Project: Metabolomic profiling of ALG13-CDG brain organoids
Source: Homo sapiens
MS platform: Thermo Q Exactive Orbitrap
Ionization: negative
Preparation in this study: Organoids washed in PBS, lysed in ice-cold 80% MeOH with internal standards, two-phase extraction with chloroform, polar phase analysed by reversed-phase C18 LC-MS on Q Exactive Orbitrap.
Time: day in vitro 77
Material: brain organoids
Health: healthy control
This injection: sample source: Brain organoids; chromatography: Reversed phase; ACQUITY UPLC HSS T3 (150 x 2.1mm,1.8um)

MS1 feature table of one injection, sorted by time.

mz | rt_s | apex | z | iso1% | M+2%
87.045 | 2174 | 4.6e6 | - | - | -
235.979 | 2174 | 6.7e5 | - | - | -
116.929 | 2176 | 6.9e6 | - | - | -
119.035 | 2176 | 3.0e6 | - | - | -
116.929 | 2181 | 6.4e6 | - | - | -
115.921 | 2184 | 8.7e6 | - | - | -
158.939 | 2185 | 4.7e6 | - | - | -
221.958 | 2185 | 2.3e6 | - | - | -
119.035 | 2187 | 3.7e6 | - | - | -
116.929 | 2196 | 7.0e6 | - | - | -
235.979 | 2197 | 6.2e5 | - | - | -
130.944 | 2200 | 3.7e6 | - | - | -
130.944 | 2203 | 3.7e6 | - | - | -
119.035 | 2203 | 3.3e6 | - | - | -
116.929 | 2206 | 8.1e6 | - | - | -
130.944 | 2206 | 3.9e6 | - | - | -
116.929 | 2207 | 7.7e6 | - | - | -
221.958 | 2207 | 2.1e6 | - | - | -
116.929 | 2212 | 7.4e6 | - | - | -
221.958 | 2212 | 2.1e6 | - | - | -
116.929 | 2217 | 7.9e6 | - | - | -
119.035 | 2217 | 3.6e6 | - | - | -
